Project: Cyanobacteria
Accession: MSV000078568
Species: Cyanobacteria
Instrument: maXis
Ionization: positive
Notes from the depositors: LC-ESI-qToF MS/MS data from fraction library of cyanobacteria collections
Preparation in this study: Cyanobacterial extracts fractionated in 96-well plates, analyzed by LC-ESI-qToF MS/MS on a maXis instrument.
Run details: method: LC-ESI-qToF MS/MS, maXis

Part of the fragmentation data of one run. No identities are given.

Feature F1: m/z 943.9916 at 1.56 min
- > 30 %: 943.991
- ≤ 10 %: 632.810, 684.941, 694.019, 705.496, 739.876, 835.859

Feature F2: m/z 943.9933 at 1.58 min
- > 30 %: 943.991
- 10–30 %: 872.021
- ≤ 10 %: 273.138, 313.169, 707.967, 751.796, 766.548, 775.779, 795.885, 809.990, 810.166, 884.112, 884.952, 891.994, 919.722

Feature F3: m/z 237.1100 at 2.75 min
- > 30 %: 237.110
- 10–30 %: 219.094, 235.093
- ≤ 10 %: 135.117, 137.002, 141.074, 143.009, 147.082, 151.008, 156.034, 159.992, 161.018, 165.092, 171.063, 177.094, 179.956, 181.063, 184.994, 190.951, 191.102, 192.108, 193.030, 193.130, 196.051, 209.177, 219.046, 219.199, 235.130

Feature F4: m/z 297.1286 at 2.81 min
- > 30 %: 219.100
- 10–30 %: 218.081, 220.099, 237.111
- ≤ 10 %: 100.075, 101.003, 137.023, 144.989, 164.045, 173.140, 189.134, 193.049, 194.079, 213.093, 220.158, 240.989, 259.085, 263.049, 263.136, 264.073, 277.101, 277.179, 279.122, 280.199, 295.112, 295.189, 295.279, 297.128

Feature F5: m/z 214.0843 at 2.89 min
- > 30 %: 168.067, 197.118, 214.083
- 10–30 %: 101.004, 110.070, 163.147, 179.105, 198.124
- ≤ 10 %: 104.018, 125.987, 135.050, 138.076, 140.071, 140.144, 142.149, 147.067, 162.002, 162.053, 164.150, 166.068, 167.074, 176.066, 180.044, 182.120, 192.964, 193.996, 197.027, 201.062

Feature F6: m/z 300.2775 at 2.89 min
- > 30 %: 220.103, 300.277
- 10–30 %: 140.143, 219.099, 221.118, 298.127
- ≤ 10 %: 107.083, 148.042, 148.063, 153.090, 155.041, 157.165, 171.112, 181.039, 194.052, 204.087, 207.104, 213.098, 218.107, 227.186, 238.049, 238.112, 257.086, 258.068, 263.127, 266.096, 280.083, 281.093

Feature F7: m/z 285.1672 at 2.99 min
- > 30 %: 205.131, 285.167
- 10–30 %: 283.157
- ≤ 10 %: 107.054, 109.028, 121.066, 161.061, 167.107, 173.015, 191.102, 191.141, 193.085, 195.096, 205.081, 206.135, 207.098, 214.118, 219.093, 237.113, 247.125, 249.183, 256.088, 265.186, 266.121, 269.099, 269.156, 282.282, 283.115

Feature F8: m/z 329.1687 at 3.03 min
- > 30 %: 329.167
- 10–30 %: 251.164, 313.188
- ≤ 10 %: 97.103, 155.066, 169.097, 170.046, 192.135, 195.096, 200.081, 207.101, 209.059, 217.209, 229.122, 244.028, 249.160, 267.119, 267.159, 279.108, 282.091, 287.127, 288.120, 290.717, 295.101, 307.085, 312.120, 327.003, 327.146

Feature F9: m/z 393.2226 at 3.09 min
- > 30 %: 391.207, 393.224
- 10–30 %: 159.120, 177.084, 181.124, 196.106, 205.092, 287.182, 313.173, 345.155, 347.178, 363.171
- ≤ 10 %: 105.070, 137.063, 147.079, 156.089, 178.088, 189.082, 197.119, 208.116, 210.108, 257.143, 281.110, 329.149, 342.083, 349.147, 375.228, 388.220

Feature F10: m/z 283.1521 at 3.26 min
- > 30 %: 193.120, 283.151
- 10–30 %: 137.020, 182.125, 203.103, 205.126, 235.126
- ≤ 10 %: 111.078, 115.076, 123.098, 139.114, 150.837, 159.117, 164.048, 165.138, 167.075, 173.057, 178.092, 181.124, 204.110, 209.036, 211.137, 220.090, 234.106, 239.135, 249.965, 251.126, 281.096

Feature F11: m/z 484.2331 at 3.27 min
- > 30 %: 484.236
- 10–30 %: 237.146, 239.088, 241.182, 267.154, 306.114, 329.129, 466.225
- ≤ 10 %: 134.978, 149.076, 149.130, 159.117, 179.099, 218.152, 225.016, 225.969, 238.146, 259.129, 277.179, 303.118, 317.109, 330.164, 377.198, 386.223, 419.207, 423.243, 438.104, 464.226

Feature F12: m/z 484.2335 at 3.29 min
- > 30 %: 484.234
- 10–30 %: 136.039, 147.125, 163.083, 165.056, 213.148, 217.130, 223.133, 224.088, 227.165, 237.146, 238.150, 239.130, 241.103, 241.135, 249.129, 267.159, 268.163, 289.189, 343.163, 356.200, 407.208, 474.467, 482.251
- ≤ 10 %: 192.977, 223.047, 242.092, 334.065
